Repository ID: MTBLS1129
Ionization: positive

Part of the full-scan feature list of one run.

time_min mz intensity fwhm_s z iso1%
6.85 722.513 5.3e3 5 1 47
6.85 371.766 4.6e3 8 - -
6.85 313.273 1.4e4 7 1 20
6.85 450.354 1.1e4 2 1 26
6.85 280.300 6.2e3 3 1 23
6.85 428.586 5.6e3 2 - -
6.86 574.387 1.1e4 4 1 35
6.86 324.289 5.1e3 3 - -
6.86 427.301 4.1e3 3 - -
6.86 669.417 4.0e3 8 - -
6.87 494.358 1.7e4 3 1 26
6.87 516.346 5.4e3 3 - -
6.87 346.270 4.1e3 4 - -
6.87 260.641 2.8e4 3 2 35
6.88 520.272 1.7e4 3 1 19
6.88 482.551 7.8e3 3 - -
6.88 450.287 5.4e3 10 - -
6.88 538.248 4.2e3 2 1 23
6.88 566.275 3.7e3 4 - -
6.88 260.638 3.0e4 4 2 33
6.88 477.229 1.2e4 4 - -
6.88 805.551 4.4e3 6 - -
6.89 413.266 3.8e3 18 - -
6.89 518.257 3.8e3 5 - -
6.90 631.326 7.4e3 3 1 27
6.90 290.669 6.1e3 2 - -
6.90 726.555 5.2e3 5 - -
6.90 364.257 3.9e3 4 - -
6.90 184.073 1.4e4 4 - -
6.90 490.329 1.1e4 4 - -
6.90 562.327 1.1e4 4 1 31
6.90 506.359 6.7e3 4 - -
6.91 323.639 7.1e3 4 2 33
6.91 240.099 6.3e3 4 - -
6.91 364.251 4.7e3 5 - -
6.91 592.343 3.7e3 4 1 40
6.91 608.320 1.7e4 4 1 35
6.92 312.363 1.6e4 3 - -
6.93 400.378 2.2e4 3 1 28
6.94 244.110 1.1e4 6 - -
6.94 217.107 5.7e3 2 - -
6.94 496.339 4.3e3 19 - -
6.94 399.769 5.9e3 29 - -
6.94 169.027 5.6e3 7 - -
6.94 410.763 5.0e3 10 - -
6.94 730.535 4.6e3 24 - -
6.95 471.246 2.1e4 6 - -
6.95 337.274 1.2e4 7 - -
6.95 99.513 7.7e3 31 - -
6.95 115.964 7.7e3 33 - -
6.95 184.986 6.9e3 30 - -
6.95 427.304 4.6e3 4 - -
6.95 487.213 1.7e4 6 1 27
6.95 217.104 6.2e3 8 - -
6.95 255.942 4.9e3 4 - -
6.96 431.255 2.7e4 6 1 21
6.96 225.911 9.7e3 25 - -
6.96 627.532 7.0e3 30 1 46
6.96 413.266 4.6e3 6 - -
6.96 478.327 1.4e4 4 1 23
6.96 140.999 1.3e4 31 - -
6.96 309.202 8.2e3 3 - -
6.96 184.003 5.6e3 2 - -
6.96 472.248 4.5e3 5 - -
6.96 406.267 4.3e3 3 - -
6.97 756.551 5.9e3 17 - -
6.97 494.316 4.5e3 4 - -
6.97 263.237 3.7e3 5 - -
6.97 149.082 4.5e3 29 - -
6.97 69.994 4.4e3 32 - -
6.97 337.105 4.0e3 14 - -
6.97 577.519 3.8e3 9 1 50
6.98 688.517 6.3e3 3 1 43
6.98 603.532 5.6e3 30 1 45
6.98 625.391 5.9e3 5 - -
6.99 508.338 5.0e3 3 - -
6.99 428.332 4.4e3 3 - -
6.99 526.445 3.9e3 2 1 33
6.99 644.495 7.8e3 4 1 34
6.99 343.292 5.7e3 2 - -
7.00 780.547 2.4e4 2 1 42
7.00 808.579 2.0e4 3 1 37
7.00 828.548 1.2e4 2 1 51
7.00 448.292 1.1e4 2 - -
7.00 572.368 1.1e4 2 - -
7.00 752.514 9.9e3 2 - -
7.00 832.577 8.4e3 3 - -
7.00 441.189 8.0e3 3 1 20
7.00 480.404 7.5e3 4 1 35
7.00 628.379 5.5e3 3 1 26
7.00 889.523 5.3e3 2 1 52
7.00 854.565 4.2e3 2 - -
7.00 329.159 4.1e3 3 - -
7.00 399.218 9.5e3 2 - -
7.00 778.533 8.1e3 2 1 40
7.00 583.266 7.6e3 3 - -
7.00 588.254 7.4e3 3 - -
7.00 754.532 6.2e3 2 - -
7.00 403.230 6.0e3 2 - -
7.00 302.615 5.3e3 3 - -
7.00 811.597 5.0e3 4 - -
7.00 495.239 3.8e3 4 - -
7.02 538.243 3.1e4 3 1 22
7.02 269.643 2.4e4 4 - -
7.02 566.276 2.0e4 3 1 34
7.02 518.256 1.6e4 4 - -
7.02 550.386 1.5e4 3 1 26
7.02 512.282 8.1e3 3 2 64
7.02 443.252 7.3e3 14 - -
7.02 600.471 7.1e3 3 1 32
7.02 271.980 6.4e3 4 - -
7.02 529.254 6.3e3 4 - -
7.02 367.180 4.6e3 4 2 43
7.02 620.198 3.9e3 3 - -
7.02 500.244 1.3e4 4 - -
7.02 493.812 1.1e4 3 2 81
7.02 290.140 1.0e4 5 - -
7.02 760.928 1.0e4 3 2 70
7.02 520.773 9.6e3 3 - -
7.02 486.682 6.3e3 2 - -
7.02 262.637 4.4e3 4 - -
7.02 762.588 4.0e3 4 - -
7.03 464.535 2.7e4 3 - -
7.03 985.608 1.9e4 3 1 58
7.03 273.166 1.8e4 3 - -
7.03 421.270 1.7e4 5 1 23
7.03 459.218 5.6e3 3 - -
7.03 503.290 4.8e3 3 - -
7.03 270.625 4.4e3 2 - -
7.03 669.418 3.9e3 8 - -
7.03 273.163 1.8e4 5 - -
7.03 781.951 9.3e3 3 2 85
7.03 487.914 5.6e3 3 - -
7.03 773.965 4.1e3 3 2 97
7.04 556.443 4.7e3 4 - -
7.04 531.308 2.3e4 3 2 53
7.04 541.294 1.0e4 4 2 53
7.04 500.800 9.5e3 4 - -
7.04 522.556 7.4e3 3 - -
7.05 533.307 8.3e3 3 2 37
7.05 491.795 7.6e3 3 2 46
7.05 274.171 7.5e3 2 2 52
7.05 532.808 4.9e3 4 - -
7.05 159.947 4.0e3 6 - -
7.05 273.674 1.7e4 3 - -
7.05 794.990 9.6e3 3 2 96
7.05 312.160 7.0e3 5 2 32
7.05 272.659 6.3e3 4 - -
7.05 531.538 5.3e3 2 - -
7.05 510.773 3.9e3 5 - -
7.06 184.074 2.6e4 4 - -
7.06 294.188 2.4e4 4 2 40
7.06 311.163 1.4e4 4 2 38
7.06 375.216 9.7e3 3 3 57
7.06 303.192 9.2e3 5 2 50
7.06 291.646 9.1e3 4 2 40
7.06 814.009 8.2e3 3 2 75
7.06 177.956 6.2e3 7 - -
7.06 536.857 3.9e3 3 - -
7.06 786.998 3.9e3 3 1 63
7.06 535.357 3.0e4 3 1 38
7.06 530.374 2.1e4 4 - -
7.06 554.335 1.8e4 3 2 65
7.06 797.035 1.2e4 3 2 95
7.06 291.650 1.0e4 5 - -
7.06 283.661 1.0e4 3 - -
7.06 303.196 1.0e4 2 - -
7.06 580.289 4.1e3 5 - -
7.07 592.346 1.3e4 5 1 33
7.07 839.521 8.6e3 3 2 88
7.07 289.651 6.5e3 6 - -
7.07 388.203 5.7e3 5 2 44
7.07 370.365 5.6e3 6 - -
7.07 847.510 5.1e3 3 2 96
7.07 314.030 5.0e3 4 - -
7.07 831.028 4.8e3 3 2 97
7.07 240.099 4.3e3 5 - -
7.07 619.293 3.6e3 4 - -
7.07 808.027 1.8e4 3 2 92
7.07 626.299 1.1e4 5 - -
7.07 512.415 7.3e3 4 1 27
7.07 332.625 6.8e3 4 - -
7.07 630.303 6.1e3 5 - -
7.07 585.832 5.6e3 3 2 53
7.07 571.308 5.1e3 3 2 63
7.07 593.809 4.5e3 3 - -
7.08 625.313 1.7e4 4 - -
7.08 600.403 1.1e4 3 1 32
7.08 546.894 8.5e3 2 - -
7.08 332.630 7.6e3 5 2 44
7.08 315.650 6.6e3 5 2 45
7.08 563.820 3.9e3 3 1 43
7.08 580.298 3.8e3 3 - -
7.08 331.625 3.7e3 6 - -
7.08 323.639 1.6e4 5 2 33
7.08 626.305 1.1e4 4 1 24
7.08 614.336 1.0e4 4 1 31
7.08 473.350 4.0e3 4 - -
7.09 631.328 2.8e4 3 1 24
7.09 646.278 2.0e4 6 1 46
7.09 468.389 6.6e3 3 - -
7.09 473.342 4.3e3 4 - -
7.09 604.306 3.8e3 2 - -
7.10 429.319 5.9e3 4 1 25
7.10 570.470 3.7e3 2 - -
7.11 724.533 4.8e3 5 - -
7.12 441.297 1.4e4 3 1 21
7.12 214.917 8.1e3 6 - -
7.12 475.281 6.7e3 7 - -
7.13 490.331 8.4e3 3 1 22
7.13 339.289 7.6e3 8 1 27
7.13 503.242 5.2e3 4 - -
7.13 385.291 4.9e3 3 - -
7.13 297.241 4.2e3 4 - -
7.13 530.320 2.1e4 4 1 25
7.13 273.646 7.9e3 3 2 36
7.13 367.320 7.8e3 3 1 25
7.13 669.416 4.2e3 6 - -
7.14 110.009 8.3e3 8 - -
7.14 167.012 5.1e3 7 - -
7.14 229.139 4.5e3 3 - -
7.14 403.284 4.8e3 3 - -
7.14 344.261 3.8e3 8 - -
7.15 84.960 1.1e4 8 - -
7.15 588.342 6.6e3 5 1 27
7.15 410.764 5.3e3 8 - -
7.15 286.684 4.3e3 3 - -
7.15 550.626 2.0e4 3 - -
7.15 634.340 8.6e3 4 1 33
7.15 371.766 5.3e3 9 - -
7.15 286.681 5.2e3 4 1 24
7.15 303.668 4.9e3 4 - -
7.15 513.294 4.8e3 5 1 30
7.15 301.072 4.0e3 4 - -
7.16 142.978 1.1e4 8 - -
7.16 450.311 6.3e3 3 1 24
7.16 488.358 2.2e4 5 - -
7.16 229.142 5.2e3 3 - -
7.16 128.019 4.0e3 7 - -
7.16 472.360 3.9e3 7 - -
7.16 337.104 3.6e3 8 - -
7.17 361.235 1.2e4 4 - -
7.17 125.084 8.5e3 9 - -
7.17 603.533 6.1e3 11 - -
7.17 399.770 5.6e3 9 - -
7.17 494.317 4.3e3 12 - -
7.17 225.911 8.9e3 8 - -
7.17 301.076 4.0e3 10 - -
7.18 706.524 5.2e3 4 - -
7.18 133.063 4.5e3 31 - -
7.18 354.290 4.0e3 3 - -
7.19 409.166 7.9e3 3 - -
7.19 546.487 4.2e3 3 - -
7.20 325.202 2.2e4 3 1 33
7.20 383.278 4.2e3 14 - -
7.20 347.196 2.2e4 3 1 19
7.20 267.210 1.7e4 3 - -
7.20 357.145 8.8e3 4 1 22
7.20 303.546 6.0e3 2 - -
7.20 414.738 4.4e3 3 - -
7.20 431.714 3.9e3 4 2 50
7.21 267.213 1.6e4 3 - -
7.21 422.727 8.1e3 3 1 29
7.21 567.271 7.6e3 6 - -
7.21 889.527 6.0e3 3 - -
7.21 794.596 3.6e3 4 - -
7.21 300.289 9.7e3 3 1 23
7.21 388.391 7.8e3 3 1 32
7.22 735.416 2.3e4 3 1 42
7.22 762.602 7.7e3 8 - -
7.22 504.779 5.7e3 3 1 27
7.22 744.591 4.8e3 9 - -
7.22 245.154 4.1e3 4 - -
7.22 931.647 2.9e4 3 1 48
7.22 468.000 2.4e4 1 - -
7.22 477.314 1.8e4 3 2 54
7.22 469.116 1.6e4 2 - -
7.22 253.652 1.4e4 2 - -
7.22 953.620 1.0e4 3 1 64
7.22 478.326 9.4e3 11 - -
7.22 265.166 9.3e3 4 1 30
7.22 987.566 9.2e3 3 1 58
7.22 975.605 9.1e3 3 1 48
7.22 423.286 8.6e3 4 - -
7.22 282.143 8.1e3 5 - -
7.22 244.654 7.6e3 2 - -
7.22 716.592 6.6e3 3 - -
7.22 463.260 6.6e3 6 - -
7.22 926.550 6.1e3 3 1 43
7.22 991.577 5.6e3 3 1 40
7.22 736.938 5.4e3 3 1 46
7.22 513.265 5.4e3 3 2 68
7.22 491.334 5.0e3 5 - -
7.22 254.158 4.7e3 3 - -
7.22 479.243 4.0e3 4 - -
7.22 561.250 3.9e3 4 - -
7.22 566.453 3.8e3 14 - -
7.23 522.250 3.1e4 5 1 26
7.23 392.292 2.1e4 4 1 22
7.23 484.250 1.7e4 5 - -
7.23 471.832 1.1e4 3 - -
7.23 502.261 1.0e4 5 1 22
7.23 261.646 9.0e3 3 - -
7.23 450.331 7.5e3 3 1 20
7.23 669.418 5.0e3 12 - -
7.23 563.279 4.7e3 4 - -
7.23 507.238 4.0e3 5 - -
7.24 457.405 2.3e4 3 1 18
7.24 766.566 4.3e3 9 - -
7.24 812.606 3.8e3 8 - -
7.24 908.546 3.7e3 3 - -
7.24 273.663 8.7e3 2 - -
7.24 274.168 5.9e3 2 - -
7.24 508.608 5.5e3 2 - -
7.24 604.201 3.9e3 6 1 46
7.25 274.673 5.7e3 3 2 35
7.25 534.301 9.0e3 5 1 38
7.25 867.538 7.4e3 7 1 51
7.25 889.523 7.0e3 8 1 47
7.25 733.402 5.8e3 3 1 46
7.25 379.284 4.9e3 3 - -
7.25 865.525 4.5e3 6 1 61
7.25 820.524 4.4e3 6 1 45
7.25 835.660 3.9e3 7 - -
7.26 741.530 4.6e3 7 1 68
7.26 798.540 3.8e3 8 - -
7.26 445.119 4.7e3 3 1 44
7.26 820.517 4.4e3 6 1 45
7.26 282.277 4.3e3 2 - -
7.27 666.475 4.3e3 16 - -
7.27 485.113 1.2e4 3 1 37
7.28 548.295 2.0e4 12 1 28
7.28 104.106 1.3e4 6 - -
7.28 354.293 5.1e3 3 - -
7.28 496.341 6.7e3 6 - -
7.28 560.371 4.6e3 4 - -
7.29 564.264 7.2e3 11 - -
7.29 335.150 5.6e3 6 - -
7.29 317.182 9.2e3 3 - -
7.29 354.283 4.7e3 48 - -
7.29 785.590 4.7e3 3 - -
7.29 598.383 3.9e3 4 - -
7.30 214.917 4.1e3 11 - -
7.30 751.409 1.0e4 3 - -
7.30 478.327 8.3e3 9 1 25
7.31 340.393 9.6e3 3 - -
7.31 665.465 6.9e3 19 - -
7.31 265.650 5.9e3 4 - -
7.31 514.327 2.2e4 3 1 26
7.31 443.256 4.5e3 5 - -
7.31 492.572 4.2e3 3 - -
7.32 534.385 5.8e3 3 - -
7.32 245.227 7.7e3 4 - -
7.33 337.273 1.5e4 4 - -
7.33 377.266 1.5e4 3 1 19
7.33 355.283 9.2e3 4 1 39
7.33 439.234 8.2e3 3 1 27
7.33 319.190 3.9e3 4 - -
7.33 128.950 3.6e3 18 - -
7.33 526.430 3.6e3 7 - -
7.33 263.237 1.6e4 3 - -
7.33 534.392 6.1e3 3 1 22
7.33 335.155 4.8e3 4 - -
7.34 317.182 5.3e3 3 - -
7.35 371.767 4.7e3 23 - -
7.35 407.268 3.8e3 4 - -
7.35 733.403 3.8e3 2 - -
7.35 383.204 3.7e3 3 - -
7.35 354.289 5.1e3 8 - -
7.35 337.104 4.0e3 22 - -
7.35 536.413 3.9e3 2 - -
7.36 229.139 5.4e3 7 - -
7.36 166.102 3.6e3 3 - -
7.36 143.959 6.6e3 24 - -
7.36 489.360 6.2e3 6 - -
7.36 344.260 5.2e3 4 1 21
7.37 326.306 8.3e3 3 1 19
7.37 428.336 6.1e3 8 - -
7.37 383.279 4.1e3 4 - -
7.37 311.256 3.9e3 4 - -
7.37 184.986 8.4e3 12 - -
7.38 217.104 7.2e3 14 - -
7.38 215.093 4.8e3 23 - -
7.38 134.117 4.8e3 22 - -
7.39 185.114 5.5e3 28 - -
7.39 472.360 4.6e3 11 - -
7.39 361.234 1.4e4 18 1 27
7.39 669.422 4.4e3 6 - -
7.41 496.339 1.9e4 4 - -
7.41 735.416 1.4e4 3 1 43
7.41 406.263 4.8e3 24 - -
7.41 518.321 4.7e3 3 - -
7.42 514.326 2.3e4 4 - -
7.42 494.351 7.9e3 3 - -
7.43 515.343 6.4e3 2 - -
7.43 534.393 4.9e3 5 - -
7.43 560.371 1.2e4 5 1 30
7.44 407.255 4.0e3 7 - -
7.46 768.574 1.1e4 4 - -
7.46 717.412 9.3e3 3 1 45
